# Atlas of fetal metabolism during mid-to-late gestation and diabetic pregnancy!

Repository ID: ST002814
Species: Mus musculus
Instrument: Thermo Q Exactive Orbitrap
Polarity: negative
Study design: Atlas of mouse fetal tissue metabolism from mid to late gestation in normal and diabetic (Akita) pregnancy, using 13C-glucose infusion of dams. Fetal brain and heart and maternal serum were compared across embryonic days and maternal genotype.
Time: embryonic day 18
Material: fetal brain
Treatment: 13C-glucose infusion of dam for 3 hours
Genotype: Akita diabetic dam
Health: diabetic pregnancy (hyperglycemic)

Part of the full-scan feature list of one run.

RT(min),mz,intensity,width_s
21.26,184.936,9.4e3,45
21.32,254.918,1.3e5,173
21.32,276.900,1.7e4,163
21.38,255.917,1.7e4,149
21.38,94.969,1.0e4,63
21.38,388.027,9.6e3,104
21.38,232.936,9.2e3,186
21.44,198.948,1.6e4,169
21.44,276.925,1.4e4,160
21.44,166.060,1.4e4,24
21.49,134.984,6.9e4,163
21.49,194.963,1.9e4,149
21.49,312.909,1.5e4,136
21.49,352.892,1.3e4,156
21.49,174.973,9.5e3,146
21.49,460.840,9.4e3,125
21.55,176.940,2.6e4,156
21.61,194.951,1.2e5,163
21.61,154.958,5.3e4,183
21.61,294.910,4.0e4,166
21.61,182.997,1.5e4,38
21.73,182.954,5.0e4,87
21.73,182.897,3.9e4,14
21.73,251.946,2.3e4,169
21.73,183.026,2.0e4,24
21.73,184.893,1.3e4,56
21.73,94.982,1.2e4,59
21.73,505.986,1.0e4,211
21.78,208.952,1.1e4,156
21.84,142.961,1.7e4,163
21.90,372.874,1.4e4,159
21.90,268.919,1.1e4,139
21.96,250.946,2.1e5,176
21.96,234.931,1.8e4,156
21.96,354.040,1.2e4,142
22.01,123.945,2.3e4,10
22.01,232.948,2.0e4,149
22.01,76.990,1.4e4,173
22.01,328.886,1.3e4,156
22.07,183.029,3.0e4,42
22.07,185.027,9.9e3,38
22.13,168.959,4.6e4,149
22.13,288.069,2.0e4,163
22.13,315.884,1.2e4,176
22.19,252.942,2.3e4,159
22.19,292.915,1.6e4,139
22.19,370.891,1.2e4,142
22.19,182.899,9.9e3,28
22.24,254.930,1.9e4,149
22.24,182.981,1.1e4,25
22.31,192.974,2.5e4,153
22.36,74.992,7.3e4,187
22.36,134.959,4.3e4,191
22.36,154.970,4.1e4,153
22.36,212.949,2.3e4,153
22.36,136.948,1.3e4,153
22.36,272.915,1.2e4,108
22.42,176.934,5.0e4,166
22.42,173.968,1.2e4,176
22.48,152.982,3.3e4,153
22.48,243.979,2.8e4,321
22.48,188.953,2.1e4,139
22.48,190.917,1.4e4,142
22.54,156.941,1.7e5,159
22.54,148.960,3.3e4,142
22.54,158.974,2.6e4,163
22.54,114.018,1.9e4,142
22.54,284.047,1.1e4,152
22.54,115.050,1.1e4,379
22.59,132.983,2.4e4,153
22.59,290.015,1.8e4,152
22.59,371.964,1.1e4,125
22.59,165.942,9.9e3,153
22.65,140.964,1.3e5,159
22.65,222.914,1.1e5,159
22.65,180.956,1.1e5,159
22.65,114.950,4.4e4,180
22.65,268.070,3.9e4,152
22.65,280.904,2.9e4,146
22.65,113.034,2.5e4,149
22.65,305.993,2.2e4,128
22.65,256.889,2.0e4,142
22.65,214.932,1.9e4,145
22.65,172.975,1.9e4,149
22.65,95.023,1.8e4,138
22.65,306.896,1.7e4,156
22.65,110.034,1.5e4,103
22.65,238.947,1.5e4,149
22.65,75.993,1.4e4,174
22.65,189.957,1.2e4,156
22.65,123.018,1.1e4,149
22.65,266.037,1.1e4,128
22.65,112.934,1.1e4,173
22.65,224.946,1.1e4,153
22.65,150.936,1.0e4,146
22.65,152.969,9.5e3,153
22.65,304.919,9.5e3,139
22.70,184.966,1.1e5,211
22.70,106.039,1.1e5,121
22.70,109.039,8.3e4,93
22.70,246.928,7.3e4,163
22.70,166.956,6.6e4,186
22.70,83.023,5.9e4,97
22.70,162.959,5.5e4,166
22.70,136.050,4.6e4,93
22.70,125.034,3.9e4,107
22.70,148.050,3.4e4,58
22.70,132.055,3.2e4,41
22.70,122.034,3.1e4,69
22.70,262.906,2.8e4,146
22.70,107.023,2.5e4,69
22.70,328.877,2.5e4,173
22.70,97.039,2.3e4,107
22.70,163.061,2.2e4,72
22.70,134.034,2.2e4,69
22.70,166.060,2.1e4,86
22.70,140.045,2.1e4,38
22.70,312.900,2.0e4,163
22.70,99.018,2.0e4,96
22.70,91.028,1.8e4,69
22.70,108.019,1.8e4,69
22.70,184.934,1.7e4,31
22.70,150.065,1.6e4,76
22.70,175.061,1.6e4,73
22.70,124.050,1.6e4,73
22.70,82.028,1.6e4,142
22.70,107.035,1.5e4,51
22.70,152.045,1.4e4,93
22.70,105.044,1.2e4,111
22.70,330.007,1.1e4,142
22.70,240.021,1.1e4,146
22.70,120.055,1.1e4,100
22.70,141.029,1.1e4,55
22.70,189.076,1.1e4,73
22.70,138.065,1.1e4,114
22.70,111.055,9.9e3,121
22.76,188.938,1.5e5,179
22.76,228.931,1.1e5,176
22.76,206.948,6.2e4,179
22.76,294.902,3.9e4,37
22.76,447.993,1.4e4,186
22.76,312.912,1.0e4,13
22.82,312.010,6.2e4,50
22.82,332.894,3.7e4,169
22.82,414.843,3.0e4,26
22.82,336.866,2.6e4,190
22.82,377.981,2.5e4,40
22.82,143.914,2.3e4,20
22.82,194.938,2.2e4,51
22.82,311.294,2.1e4,26
22.82,116.938,1.0e4,165
22.82,272.921,9.7e3,26
22.87,194.904,1.8e5,23
22.87,406.900,1.0e5,33
22.87,297.151,8.4e4,23
22.87,339.198,7.2e4,20
22.87,314.884,7.0e4,179
22.87,354.877,5.0e4,173
22.87,292.190,4.1e4,23
22.87,392.861,3.3e4,33
22.87,117.927,2.8e4,20
22.87,376.858,2.7e4,173
22.87,299.258,1.7e4,23
22.87,547.952,1.1e4,16
22.87,520.806,1.1e4,16
22.87,286.012,1.0e4,92
22.87,234.148,9.3e3,13
22.92,328.923,1.5e5,176
22.92,490.871,1.1e5,20
22.92,154.946,7.8e4,26
22.92,235.120,6.6e4,23
22.92,226.180,4.2e4,30
22.92,494.865,3.9e4,16
22.92,272.017,3.7e4,57
22.92,318.903,3.5e4,20
22.92,195.904,2.7e4,23
22.92,221.153,2.6e4,20
22.92,316.905,2.4e4,16
22.92,94.968,2.2e4,59
22.92,207.010,2.2e4,23
22.92,361.258,2.0e4,20
22.92,428.871,2.0e4,16
22.92,272.882,2.0e4,20
22.92,276.195,1.8e4,20
22.92,236.164,1.7e4,20
22.92,430.869,1.6e4,16
22.92,148.951,1.4e4,17
22.92,235.132,1.3e4,17
22.92,253.143,1.3e4,34
22.92,525.970,1.3e4,51
22.92,388.890,1.1e4,34
22.92,114.932,1.1e4,64
22.92,207.137,1.0e4,17
22.92,164.034,9.8e3,72
22.98,235.180,1.0e5,23
22.98,492.869,9.0e4,20
22.98,189.130,7.0e4,20
22.98,488.874,6.9e4,16
22.98,232.923,6.7e4,27
22.98,173.956,6.3e4,26
22.98,174.953,4.0e4,30
22.98,134.971,2.9e4,72
22.98,248.164,2.0e4,17
22.98,278.186,1.6e4,17
22.98,166.045,1.5e4,85
22.98,308.056,1.5e4,176
22.98,195.101,1.5e4,20
22.98,94.976,1.2e4,59
22.98,355.999,1.2e4,34
22.98,176.842,1.2e4,13
22.98,310.900,9.6e3,17
23.04,205.158,4.3e4,23
23.04,248.972,4.3e4,17
23.04,247.180,3.0e4,20
23.04,133.064,2.7e4,20
23.04,123.900,2.6e4,59
23.04,105.934,2.6e4,41
23.04,208.933,2.2e4,52
23.04,160.075,2.1e4,23
23.04,160.910,2.1e4,35
23.04,329.286,1.5e4,20
23.04,166.047,1.3e4,30
23.04,210.930,1.3e4,31
23.04,444.196,1.2e4,30
23.04,233.923,1.1e4,23
23.04,125.898,1.1e4,20
23.04,360.886,9.4e3,66
23.09,114.934,5.4e4,139
23.09,235.952,4.5e4,37
23.09,233.189,3.2e4,17
23.09,343.061,2.7e4,74
23.09,167.117,2.5e4,27
23.09,116.933,2.4e4,125
23.09,158.910,2.1e4,24
23.09,336.325,1.9e4,20
23.09,224.929,1.6e4,106
23.09,175.023,1.3e4,55
23.09,219.209,1.1e4,94
23.09,193.025,1.0e4,42
23.09,167.081,1.0e4,28
23.14,182.946,2.4e4,70
23.14,163.111,2.4e4,17
23.14,182.981,2.2e4,33
23.14,183.080,1.3e4,13
23.14,219.138,1.1e4,139
23.14,126.903,1.1e4,103
23.14,88.986,9.5e3,93
23.20,182.955,6.7e4,167
23.20,411.087,3.7e4,70
23.20,120.044,2.1e4,38
23.20,107.048,9.8e3,184
23.26,182.938,6.5e4,38
23.26,166.031,1.6e4,42
23.26,166.060,1.5e4,34
23.32,306.002,1.2e4,59
23.32,192.021,1.1e4,76
23.32,99.006,1.0e4,36
23.38,337.896,1.1e4,147
23.44,182.990,7.2e4,75
23.44,186.932,2.7e4,125
23.44,99.080,9.6e3,133
23.44,133.012,9.5e3,131
23.50,200.910,1.5e4,121
23.50,186.516,1.1e4,97
23.50,91.029,9.8e3,122
23.50,320.060,9.5e3,68
23.62,184.936,6.7e4,147
23.62,396.023,4.1e4,121
23.62,182.996,3.0e4,47
23.62,124.006,2.7e4,118
23.62,398.019,2.1e4,115
23.68,278.927,1.0e4,108
23.68,137.026,9.5e3,199
23.74,141.936,1.3e4,115
23.80,138.942,1.3e4,104
23.80,136.941,1.2e4,97
23.80,132.965,9.2e3,70
23.86,139.936,4.6e4,121
23.86,336.897,4.3e4,150
23.86,358.878,1.8e4,153
23.86,94.969,1.8e4,36
23.86,184.968,1.5e4,29
23.86,166.109,9.7e3,25
23.92,167.052,2.0e4,84
23.98,183.029,2.9e4,76
23.98,257.923,2.5e4,196
23.98,275.934,2.0e4,175
23.98,109.940,1.5e4,121
23.98,164.950,9.4e3,58
24.04,182.991,6.9e4,25
24.04,184.988,2.5e4,25
24.04,166.045,2.0e4,90
24.04,141.018,9.8e3,167
24.04,260.917,9.4e3,140
24.04,411.997,9.3e3,76
24.10,182.955,6.8e4,133
24.10,184.951,2.4e4,154
24.10,440.870,1.3e4,119
24.10,156.011,1.0e4,389
24.16,258.920,8.6e4,213
24.16,380.903,1.9e4,147
24.16,166.060,1.6e4,61
24.16,182.926,1.5e4,29
24.16,335.900,1.1e4,132
24.16,187.132,1.1e4,147
24.16,94.982,1.0e4,21
24.22,182.896,2.8e4,36
24.22,99.007,1.1e4,122
24.22,296.258,9.6e3,69
24.28,374.042,1.6e4,133
24.28,277.930,1.6e4,143
24.28,241.179,9.7e3,119
24.34,182.981,2.2e4,61
24.34,94.969,1.7e4,65
24.34,77.013,1.3e4,104
24.34,166.038,1.3e4,32
24.34,236.909,1.0e4,241
24.34,137.989,9.6e3,142
24.40,182.978,3.0e4,104
24.46,248.580,1.0e4,125
24.52,184.966,5.2e4,11
24.52,196.096,1.0e4,90
24.52,180.065,9.3e3,97
24.52,183.003,9.2e3,36
24.58,213.148,1.0e4,168
24.64,106.039,4.7e4,21
24.64,166.060,1.9e4,58
24.64,302.926,1.9e4,147
24.70,182.938,7.1e4,15
24.70,182.898,3.3e4,29
24.70,166.031,2.1e4,25
24.70,185.027,1.4e4,87
24.70,166.110,1.2e4,33
24.70,111.043,1.0e4,103
24.76,242.960,2.5e4,150
24.76,239.128,1.2e4,266
24.76,379.907,1.1e4,115
24.82,184.986,2.8e4,145
24.82,184.942,1.1e4,50
24.88,182.945,2.7e4,33
24.88,259.919,1.8e4,161
24.94,166.047,1.6e4,28
24.94,241.963,1.2e4,206
25.00,182.935,8.6e4,22
25.00,182.987,7.9e4,25
25.00,184.932,2.7e4,71
25.00,166.029,2.6e4,83
25.00,181.085,1.0e4,195
25.00,267.107,9.2e3,139
25.06,79.955,2.8e4,166
25.06,167.052,1.9e4,65
25.06,184.968,1.6e4,29
25.24,166.075,2.7e4,32
25.42,184.966,6.0e4,61
25.42,182.930,3.4e4,72
25.42,196.096,9.4e3,130
25.48,294.178,1.1e4,199
25.54,182.954,7.3e4,135
25.60,166.060,1.8e4,35
25.66,182.936,8.1e4,53
25.71,184.951,2.6e4,160
25.71,106.942,2.3e4,42
25.71,166.046,2.1e4,135
25.71,103.918,1.8e4,56
25.71,94.969,1.2e4,95
25.77,94.991,3.0e4,42
25.95,167.052,2.0e4,53
26.06,183.029,3.8e4,25
26.06,183.001,1.1e4,53
26.18,182.987,8.8e4,18
26.18,182.934,7.6e4,28
26.24,184.931,2.8e4,28
26.24,166.028,2.8e4,56
26.30,182.896,3.1e4,52
26.36,79.955,3.3e4,126
26.36,166.059,1.9e4,24
26.47,182.930,2.6e4,18
26.47,167.052,2.0e4,21
26.53,184.951,2.4e4,115
26.53,182.898,1.6e4,35
26.65,185.026,1.5e4,28
26.70,182.929,3.0e4,25
26.70,167.052,2.1e4,18
26.70,166.060,2.0e4,35
26.70,182.998,1.6e4,70
26.77,182.896,3.1e4,18
26.83,166.064,2.1e4,81
27.00,166.078,2.4e4,59
27.00,184.989,1.6e4,56
27.11,166.030,2.8e4,52
27.23,167.052,2.0e4,38
27.34,182.936,8.2e4,45
27.52,116.927,5.0e4,14
27.69,166.064,1.8e4,34
27.75,182.934,7.8e4,41
